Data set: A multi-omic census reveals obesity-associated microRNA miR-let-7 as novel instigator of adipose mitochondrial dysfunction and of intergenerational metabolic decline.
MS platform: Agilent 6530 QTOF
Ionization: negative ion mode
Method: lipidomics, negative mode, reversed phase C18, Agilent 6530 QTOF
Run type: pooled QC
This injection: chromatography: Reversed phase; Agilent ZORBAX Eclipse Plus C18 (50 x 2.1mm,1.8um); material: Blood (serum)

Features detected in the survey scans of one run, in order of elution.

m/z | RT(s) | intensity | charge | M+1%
383.220 | 141 | 1.8e3 | 1 | 36
555.336 | 141 | 1.4e3 | 1 | 51
300.010 | 142 | 1.2e3 | - | -
225.007 | 142 | 1.9e3 | - | -
265.212 | 142 | 1.7e3 | - | -
269.242 | 142 | 1.1e3 | - | -
376.101 | 143 | 2.1e3 | - | -
739.218 | 144 | 1.6e3 | - | -
269.088 | 144 | 1.1e3 | - | -
349.205 | 145 | 2.0e3 | - | -
663.231 | 145 | 1.9e3 | - | -
423.144 | 145 | 1.5e3 | - | -
821.223 | 145 | 1.3e3 | 1 | 36
657.215 | 145 | 3.1e3 | 1 | 37
311.171 | 145 | 2.7e3 | - | -
321.205 | 145 | 2.3e3 | - | -
494.210 | 145 | 1.9e3 | - | -
851.417 | 145 | 1.6e3 | 1 | 58
582.233 | 145 | 1.6e3 | - | -
857.436 | 145 | 1.2e3 | - | -
203.027 | 145 | 1.2e3 | - | -
687.409 | 146 | 2.0e3 | 1 | 47
769.417 | 146 | 1.7e3 | - | -
403.209 | 146 | 1.3e3 | - | -
365.231 | 146 | 2.9e3 | - | -
741.508 | 146 | 2.3e3 | 1 | 63
775.435 | 146 | 2.2e3 | 1 | 50
687.415 | 146 | 2.2e3 | 1 | 43
433.199 | 146 | 2.0e3 | - | -
523.255 | 146 | 1.9e3 | - | -
395.240 | 146 | 1.6e3 | - | -
339.200 | 146 | 1.6e3 | - | -
352.209 | 146 | 1.6e3 | - | -
851.425 | 146 | 1.5e3 | 1 | 61
351.198 | 147 | 3.3e3 | - | -
471.193 | 147 | 1.9e3 | 1 | 36
171.099 | 147 | 1.9e3 | - | -
953.597 | 147 | 1.3e3 | 1 | 51
594.349 | 147 | 1.3e3 | - | -
485.208 | 147 | 1.2e3 | - | -
823.511 | 147 | 1.1e3 | 1 | 75
629.311 | 147 | 3.1e3 | 1 | 52
639.403 | 147 | 2.3e3 | 1 | 43
523.261 | 147 | 1.8e3 | - | -
412.209 | 147 | 1.7e3 | - | -
711.320 | 147 | 1.5e3 | 1 | 63
533.290 | 147 | 1.4e3 | - | -
294.178 | 147 | 1.1e3 | - | -
1174.221 | 148 | 1.8e3 | 1 | 42
447.227 | 148 | 1.5e3 | - | -
553.200 | 148 | 1.2e3 | - | -
578.328 | 148 | 1.2e3 | - | -
601.281 | 148 | 2.2e3 | - | -
391.259 | 149 | 3.1e3 | - | -
393.259 | 149 | 1.2e3 | - | -
279.232 | 149 | 3.2e3 | - | -
403.123 | 149 | 1.1e3 | - | -
655.421 | 150 | 3.1e3 | 1 | 41
422.142 | 150 | 1.5e3 | - | -
219.003 | 150 | 1.1e3 | - | -
441.246 | 150 | 1.7e3 | - | -
423.149 | 150 | 1.7e3 | - | -
464.313 | 150 | 1.1e3 | - | -
490.281 | 151 | 1.3e3 | - | -
138.018 | 151 | 1.2e3 | - | -
155.004 | 151 | 1.6e3 | - | -
430.157 | 151 | 1.4e3 | - | -
475.209 | 152 | 1.6e3 | - | -
448.175 | 153 | 1.4e3 | - | -
146.971 | 153 | 1.2e3 | - | -
347.147 | 153 | 1.1e3 | - | -
101.002 | 154 | 1.9e3 | - | -
423.146 | 154 | 1.7e3 | - | -
269.246 | 154 | 1.5e3 | - | -
195.082 | 154 | 1.3e3 | - | -
358.998 | 155 | 1.3e3 | - | -
203.025 | 155 | 1.2e3 | - | -
311.172 | 155 | 1.3e3 | - | -
217.121 | 156 | 1.9e3 | - | -
373.016 | 156 | 1.3e3 | - | -
709.019 | 156 | 1.2e3 | - | -
307.225 | 156 | 1.1e3 | - | -
431.178 | 156 | 1.2e3 | - | -
225.004 | 157 | 2.1e3 | - | -
792.861 | 157 | 1.6e3 | - | -
300.010 | 157 | 1.3e3 | - | -
966.001 | 157 | 1.1e3 | 1 | 36
447.208 | 157 | 1.1e3 | - | -
656.887 | 157 | 1.1e3 | - | -
138.020 | 157 | 1.4e3 | - | -
218.932 | 158 | 1.3e3 | - | -
221.009 | 158 | 1.3e3 | - | -
309.176 | 159 | 3.2e3 | - | -
277.204 | 159 | 2.6e3 | - | -
983.009 | 159 | 1.7e3 | - | -
239.059 | 159 | 1.5e3 | - | -
323.220 | 159 | 2.8e3 | - | -
752.509 | 160 | 1.4e3 | 1 | 65
425.259 | 160 | 1.2e3 | - | -
280.980 | 160 | 1.1e3 | - | -
